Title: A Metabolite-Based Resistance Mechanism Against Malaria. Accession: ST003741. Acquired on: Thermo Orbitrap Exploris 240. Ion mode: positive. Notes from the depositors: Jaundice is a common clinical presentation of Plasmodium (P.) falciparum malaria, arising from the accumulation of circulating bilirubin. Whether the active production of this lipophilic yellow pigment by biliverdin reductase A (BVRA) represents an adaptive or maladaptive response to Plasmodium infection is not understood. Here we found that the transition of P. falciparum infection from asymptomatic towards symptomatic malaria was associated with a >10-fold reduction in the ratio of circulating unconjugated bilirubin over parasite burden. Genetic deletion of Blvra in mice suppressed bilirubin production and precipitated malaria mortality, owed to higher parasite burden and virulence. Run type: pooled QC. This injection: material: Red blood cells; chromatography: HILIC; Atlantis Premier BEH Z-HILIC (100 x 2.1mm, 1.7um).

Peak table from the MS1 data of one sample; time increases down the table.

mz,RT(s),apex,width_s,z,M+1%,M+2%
846.6637,1034,1.6e5,5,-,-,-
88.5504,1034,1.4e5,31,-,-,-
760.4487,1034,1.3e5,11,-,-,-
892.9966,1035,4.0e5,7,1,89,-
842.8326,1035,3.9e5,8,-,-,-
891.4104,1035,3.1e5,19,-,-,-
894.3476,1035,3.0e5,16,-,-,-
800.6295,1035,3.0e5,10,-,-,-
896.6428,1035,2.7e5,20,-,-,-
798.6833,1035,2.6e5,6,-,-,-
896.4664,1035,2.5e5,27,-,-,-
837.1095,1035,2.4e5,6,-,-,-
885.4666,1035,2.1e5,22,-,-,-
760.2480,1035,2.1e5,9,-,-,-
887.1743,1035,2.0e5,14,-,-,-
838.4420,1035,1.9e5,28,-,-,-
837.8311,1035,1.6e5,16,-,-,-
848.2160,1035,1.3e5,9,-,-,-
721.4301,1036,4.1e5,6,-,-,-
843.2747,1036,3.6e5,17,-,-,-
759.9475,1036,3.5e5,15,-,-,-
779.5175,1036,3.4e5,29,-,-,-
759.2005,1036,3.3e5,32,-,-,-
796.5781,1036,2.8e5,23,-,-,-
887.2306,1036,2.8e5,12,-,-,-
839.6655,1036,2.6e5,23,-,-,-
890.2928,1036,2.4e5,19,-,-,-
887.5257,1036,2.2e5,29,-,-,-
759.9966,1036,2.1e5,9,-,-,-
837.1625,1036,2.0e5,8,-,-,-
758.3997,1036,1.9e5,14,-,-,-
888.5855,1036,1.5e5,6,-,-,-
98.9810,1036,1.1e5,19,-,-,-
757.0008,1037,6.0e5,6,-,-,-
894.2897,1037,3.1e5,13,-,-,-
794.5773,1037,2.9e5,19,-,-,-
892.8192,1037,2.5e5,8,-,-,-
758.2507,1037,2.4e5,9,-,-,-
779.6999,1037,2.3e5,7,-,-,-
757.8015,1037,2.1e5,10,-,-,-
760.3481,1037,1.8e5,19,-,-,-
858.1159,1037,1.8e5,6,-,-,-
794.5253,1037,1.8e5,16,-,-,-
796.3688,1038,4.5e5,7,-,-,-
794.1561,1038,3.8e5,15,-,-,-
800.4176,1038,3.2e5,6,-,-,-
896.5245,1038,3.2e5,22,-,-,-
890.0578,1038,3.1e5,24,-,-,-
850.1681,1038,2.8e5,17,-,-,-
839.3861,1038,2.8e5,12,-,-,-
793.9455,1038,2.7e5,20,-,-,-
840.8875,1038,2.7e5,19,-,-,-
760.0476,1038,2.5e5,14,-,-,-
838.4974,1038,2.3e5,10,-,-,-
857.1680,1038,2.2e5,22,-,-,-
805.7921,1038,2.1e5,7,-,-,-
756.6007,1038,2.0e5,20,-,-,-
840.0536,1038,2.0e5,7,-,-,-
894.5833,1038,2.0e5,10,-,-,-
846.4419,1038,2.0e5,7,-,-,-
858.1709,1038,2.0e5,7,3,80,-
846.9966,1038,1.8e5,15,-,-,-
793.1569,1038,1.8e5,9,-,-,-
93.5007,1038,1.6e5,31,-,-,-
98.9679,1038,1.4e5,22,-,-,-
844.4955,1039,5.6e5,17,-,-,-
838.7756,1039,4.8e5,17,-,-,-
894.0537,1039,4.1e5,19,-,-,-
857.3682,1039,3.1e5,9,-,-,-
894.2306,1039,3.0e5,16,-,-,-
844.8295,1039,2.8e5,16,-,-,-
894.4073,1039,2.7e5,27,-,-,-
837.3299,1039,2.5e5,7,-,-,-
837.3868,1039,2.3e5,13,-,-,-
888.5261,1039,2.2e5,5,-,-,-
93.4636,1039,2.0e5,39,-,-,-
840.7773,1039,2.0e5,18,-,-,-
798.9444,1039,1.9e5,6,-,-,-
840.1073,1039,1.7e5,11,-,-,-
897.8753,1039,1.7e5,9,-,-,-
799.9964,1040,4.3e5,24,-,-,-
844.5514,1040,3.7e5,41,-,-,-
888.2326,1040,3.4e5,6,-,-,-
805.6335,1040,3.2e5,8,-,-,-
889.5286,1040,3.0e5,11,-,-,-
891.6456,1040,2.8e5,17,-,-,-
839.2234,1040,2.7e5,8,-,-,-
797.7899,1040,2.4e5,14,-,-,-
842.7212,1040,2.2e5,14,-,-,-
758.4502,1040,2.2e5,6,-,-,-
802.1552,1040,2.0e5,9,-,-,-
846.7188,1040,1.8e5,14,-,-,-
847.8845,1040,1.5e5,7,-,-,-
723.1920,1041,2.9e5,6,-,-,-
885.6869,1041,2.4e5,19,-,-,-
889.1151,1041,2.0e5,8,-,-,-
888.9979,1041,1.7e5,9,-,-,-
885.5220,1041,1.4e5,14,-,-,-
836.4405,1041,1.2e5,9,-,-,-
844.1080,1042,3.0e5,8,1,49,-
